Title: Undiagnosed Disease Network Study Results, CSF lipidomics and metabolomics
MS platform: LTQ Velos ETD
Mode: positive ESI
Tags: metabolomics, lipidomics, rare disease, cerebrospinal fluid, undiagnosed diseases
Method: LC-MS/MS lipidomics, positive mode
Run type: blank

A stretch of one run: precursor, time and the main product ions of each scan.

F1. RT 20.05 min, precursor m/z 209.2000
113.110:1 121.150:2 123.157:2 125.118:1 135.109:1 138.153:1 139.162:18 149.030:43
151.165:6 152.179:20 163.202:3 165.095:1 167.101:23 167.856:4 173.186:2 177.226:2
191.102:65 192.176:11 209.198:100

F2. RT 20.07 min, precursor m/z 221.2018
99.136:6 113.076:7 125.015:9 137.078:4 149.173:3 161.113:42 162.130:8 163.189:18
164.119:6 165.152:10 172.004:4 173.194:6 175.142:25 177.085:5 179.153:19 179.995:4
189.170:9 193.094:16 203.140:100 204.056:43 208.929:3

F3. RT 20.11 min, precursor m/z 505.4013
249.295:3 283.225:4 301.068:4 320.992:2 323.266:2 329.220:3 345.300:4 362.953:6
365.363:5 371.195:3 375.282:4 385.279:6 389.337:4 393.166:4 405.344:5 417.253:5
419.121:2 420.158:5 421.082:11 423.164:3 428.170:3 429.243:3 431.242:5 445.238:12
447.246:11 448.027:7 449.171:3 459.774:2 461.288:9 469.241:6 470.347:3 475.363:5
487.340:41 488.397:35 497.124:100 499.302:5

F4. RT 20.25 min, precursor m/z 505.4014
181.077:4 221.073:6 225.195:5 281.134:13 305.178:4 309.218:5 329.254:5 333.077:5
343.850:5 359.350:5 362.881:5 370.929:7 374.456:5 375.342:7 385.293:5 389.295:5
391.307:5 420.102:11 421.015:10 428.490:6 429.439:7 431.206:8 443.485:7 445.127:35
446.374:12 447.260:30 448.174:18 459.213:8 460.940:5 462.071:9 469.350:13 477.518:5
487.461:53 488.377:50 496.826:100 497.459:26

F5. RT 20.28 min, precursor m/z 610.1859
147.066:5 149.046:14 167.056:2 221.085:31 225.044:2 239.096:9 267.000:12 281.052:20
285.011:21 299.063:12 326.967:3 339.040:1 341.019:1 344.978:4 355.071:100 400.986:16
415.039:11 418.997:4 489.058:2

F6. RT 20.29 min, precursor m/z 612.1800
147.066:7 149.045:21 150.044:3 151.042:5 221.085:36 222.086:10 223.082:13 239.096:9
240.096:3 241.093:4 267.000:10 268.001:4 268.997:8 281.052:17 282.053:7 283.050:14
285.011:17 286.011:8 287.008:15 299.063:10 300.064:5 301.060:10 328.965:2 344.977:2
346.976:3 355.071:61 356.072:38 357.069:100 400.986:7 401.985:6 402.984:20 415.038:4
416.038:3 417.036:13 420.995:5 491.056:3

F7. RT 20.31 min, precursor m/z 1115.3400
266.939:24 351.049:13 611.459:22 619.489:27 629.398:19 681.440:25 797.008:27 818.999:30
846.843:20 852.850:17 873.677:22 901.466:31 932.410:19 934.224:15 953.623:25 958.107:46
965.526:23 979.766:16 997.683:17 1000.110:29 1013.987:22 1030.255:68 1030.865:16 1033.023:31
1037.934:27 1038.781:15 1041.437:17 1051.775:15 1055.017:38 1058.713:28 1061.278:21 1065.317:29
1071.225:100 1071.986:19 1097.113:75 1098.037:73

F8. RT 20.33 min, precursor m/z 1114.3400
283.118:22 379.009:15 483.008:29 515.214:20 547.264:19 665.360:32 693.209:26 755.241:14
776.655:37 797.812:47 806.823:14 941.037:28 948.849:34 964.117:23 970.685:16 974.201:24
978.715:30 996.239:33 1008.968:20 1013.345:34 1013.956:31 1024.163:23 1026.619:15 1029.138:100
1032.547:18 1040.465:17 1054.292:35 1056.310:92 1058.639:23 1061.875:26 1069.977:83 1072.391:27
1075.969:75 1096.016:59 1097.025:51 1099.524:24

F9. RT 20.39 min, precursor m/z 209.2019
113.134:4 121.042:3 123.079:3 124.164:11 125.118:2 126.118:2 135.139:6 137.134:1
138.153:3 139.115:42 149.113:58 150.195:3 152.167:29 153.184:8 163.205:7 165.159:3
167.070:45 168.068:2 191.088:100 192.146:21

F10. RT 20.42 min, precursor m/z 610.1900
147.066:3 149.045:8 221.085:24 239.096:6 267.000:5 281.052:16 285.011:9 299.063:8
344.978:1 355.071:100 371.103:1 400.986:9 415.038:10 418.996:2 489.057:4

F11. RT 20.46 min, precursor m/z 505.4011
271.210:7 275.074:6 281.155:6 299.145:4 309.195:7 317.097:7 319.239:4 324.329:5
329.352:5 341.843:6 349.067:6 357.096:6 370.113:6 371.129:5 373.219:4 387.198:5
393.463:5 405.328:5 410.095:5 417.370:12 420.047:9 421.035:12 429.313:7 431.252:16
445.305:39 446.190:9 447.138:35 461.140:9 469.184:8 475.714:8 477.414:7 487.465:57
488.325:39 489.147:5 496.826:100 497.427:34

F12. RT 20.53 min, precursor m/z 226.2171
86.108:99 96.050:2 100.082:100 108.089:2 122.108:2 123.164:12 127.119:6 136.131:8
138.149:3 140.115:5 142.086:2 150.146:11 151.148:4 152.166:2 165.124:4 166.092:71
167.174:91 168.160:8 169.158:8 179.115:3 180.120:4 183.177:5 184.183:7 184.969:2
191.155:2 192.164:4 193.170:2 193.970:2 198.185:6 208.155:41 209.138:19

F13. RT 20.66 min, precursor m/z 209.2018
83.097:4 113.106:4 121.148:2 123.151:2 124.152:15 125.118:2 127.065:4 135.166:2
138.122:2 139.140:42 147.171:2 149.152:82 153.179:17 166.196:10 167.064:44 168.164:3
169.006:2 173.195:2 177.218:3 181.185:2 182.209:58 191.035:100 192.148:31

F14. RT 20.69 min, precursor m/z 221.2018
111.140:12 117.136:3 123.043:7 133.103:12 139.181:3 151.081:10 161.100:41 162.060:15
165.189:12 173.091:6 175.221:42 177.176:11 179.121:9 185.041:9 193.155:16 203.102:100
204.150:50

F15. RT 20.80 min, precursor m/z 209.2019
111.102:3 121.127:3 135.127:4 137.124:2 139.063:30 149.042:71 152.133:45 153.188:17
163.194:8 164.990:4 166.126:11 167.163:34 168.083:3 177.210:2 181.189:9 182.194:73
183.084:2 191.124:100

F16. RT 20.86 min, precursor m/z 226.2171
57.970:1 100.092:44 114.151:1 121.120:1 126.094:2 128.013:2 139.060:1 141.127:26
141.953:2 152.192:1 155.188:3 166.130:36 167.165:30 169.185:3 185.046:1 193.211:2
208.239:22 209.210:6 226.215:100

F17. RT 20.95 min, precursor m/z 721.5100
234.072:13 307.250:11 319.173:11 349.000:13 374.196:13 433.106:11 486.487:13 519.749:12
521.349:13 525.184:21 533.302:10 574.683:11 579.640:25 590.712:17 591.503:28 593.244:14
594.518:23 603.259:15 605.520:11 623.095:14 627.768:14 631.348:10 645.307:30 647.581:15
652.891:14 658.828:14 659.536:16 661.297:51 663.337:100 663.998:11 677.073:10 678.018:14
685.422:38 696.358:11 703.229:81 704.512:95

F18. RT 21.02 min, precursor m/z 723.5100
175.018:2 291.258:3 309.199:6 351.171:3 353.320:2 389.065:2 438.954:2 441.311:2
491.325:2 565.620:3 573.047:3 577.515:2 579.316:2 593.456:3 607.612:2 608.377:3
617.562:4 621.689:3 623.421:3 638.104:10 641.140:2 649.619:3 661.502:3 662.465:4
663.470:44 664.484:100 665.338:7 666.011:2 673.415:3 679.235:5 688.572:2 704.792:12
705.506:83 706.588:81 707.491:2 714.906:3

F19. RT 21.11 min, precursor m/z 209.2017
69.045:1 95.095:1 113.133:1 116.056:1 121.128:1 135.152:4 139.128:17 149.058:42
151.128:7 152.166:23 165.186:2 167.067:32 168.066:3 181.159:4 182.212:47 182.957:1
191.146:65 192.155:19 209.201:100

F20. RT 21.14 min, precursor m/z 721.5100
283.319:18 284.338:11 359.404:17 365.159:10 371.212:18 377.363:14 437.311:22 447.528:9
453.098:16 474.237:13 476.262:16 477.162:11 517.450:14 535.178:24 549.394:18 557.279:13
589.454:12 594.809:12 630.068:11 636.329:49 639.597:14 643.651:19 645.362:21 647.400:23
661.408:100 662.372:20 663.367:37 664.667:10 665.503:20 677.298:24 683.438:11 686.460:14
689.571:9 703.251:74 704.053:82 712.121:14

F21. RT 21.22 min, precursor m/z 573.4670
123.042:88 181.085:65 197.081:49 234.028:47 270.245:100 274.956:57 308.364:40 308.710:42
350.306:56 383.209:42 554.351:93 556.349:40

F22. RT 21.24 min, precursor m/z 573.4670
181.126:9 211.161:10 255.127:14 287.227:8 295.221:8 309.299:12 311.167:14 313.264:10
357.263:9 367.226:17 369.341:10 371.172:16 383.296:17 385.369:11 409.289:8 441.289:13
443.217:28 455.221:9 457.106:12 469.401:8 485.267:18 488.220:18 489.175:16 497.309:12
499.398:13 513.307:41 514.276:16 515.243:38 516.405:11 529.322:15 537.338:11 538.295:19
555.404:98 556.448:100 564.310:32 565.028:8

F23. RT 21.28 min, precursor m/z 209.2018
83.099:4 113.137:2 124.094:12 125.089:3 135.140:3 139.134:34 147.156:3 149.033:65
149.835:3 151.100:12 152.142:40 153.172:10 167.086:34 168.192:4 177.109:3 181.228:6
191.079:100 192.197:17

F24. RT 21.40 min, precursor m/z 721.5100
289.216:1 295.163:2 323.231:2 393.137:2 437.323:2 481.143:2 493.385:2 519.266:1
547.477:2 572.001:4 590.696:2 591.423:2 609.425:1 621.441:3 627.654:2 633.473:2
635.665:2 636.306:3 636.960:5 639.224:1 643.046:2 645.201:2 647.305:2 648.625:2
660.481:4 661.482:9 662.239:2 663.196:4 663.858:2 681.019:2 685.433:3 691.179:1
702.898:4 703.567:7 704.402:8 721.511:100

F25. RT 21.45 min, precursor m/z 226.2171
86.079:100 98.048:2 126.059:3 127.154:5 128.146:3 140.161:4 141.083:58 144.115:2
150.193:25 152.138:2 155.145:6 165.185:2 166.092:63 168.195:19 169.214:6 180.217:8
183.091:2 184.131:7 185.007:2 190.061:3 193.197:2 194.247:2 208.159:41 209.214:17

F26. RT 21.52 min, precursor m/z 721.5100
123.885:82 163.183:100 212.808:78 387.141:87 428.414:89 599.917:68 599.942:70 620.766:99
642.582:83 662.686:85

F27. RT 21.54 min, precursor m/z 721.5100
387.062:12 419.237:17 461.228:12 463.340:11 465.133:14 479.108:21 483.304:10 491.299:10
493.297:12 507.480:10 533.652:13 535.197:11 561.384:13 571.198:11 573.524:11 591.358:30
593.105:11 598.007:24 603.853:17 605.383:13 633.347:23 636.261:36 637.115:22 639.164:12
645.509:21 647.362:22 659.625:11 661.444:91 663.162:80 677.412:28 685.496:33 686.466:12
698.331:11 702.439:24 703.428:100 704.557:35

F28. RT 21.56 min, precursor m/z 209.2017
113.154:4 123.060:3 124.106:15 135.153:5 138.125:5 139.086:52 149.003:74 149.840:4
151.111:9 152.152:40 163.205:11 166.170:9 167.073:53 168.088:3 177.155:3 181.203:3
182.170:93 189.970:2 191.143:100 192.197:41

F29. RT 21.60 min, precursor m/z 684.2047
147.066:8 149.045:26 167.056:3 207.033:9 209.012:2 221.085:45 223.065:6 225.044:24
239.096:13 267.000:8 281.052:18 285.011:16 295.104:3 299.063:12 324.988:2 341.019:100
342.998:1 344.978:1 355.071:61 359.030:64 400.986:17 415.038:3 418.996:4 429.090:40
475.006:7 489.058:2

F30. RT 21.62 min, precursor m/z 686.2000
147.066:8 149.045:39 151.043:6 207.033:11 221.085:69 222.086:18 223.081:23 225.044:36
226.044:11 227.040:9 239.096:17 267.000:6 281.052:21 282.052:8 283.050:11 285.009:11
287.009:7 295.104:6 299.063:16 301.061:10 341.019:89 342.019:53 343.017:100 355.071:75
356.072:45 357.069:83 359.030:51 360.031:34 361.027:63 400.985:8 401.989:6 402.983:17
429.090:42 430.090:35 431.088:97 477.001:13
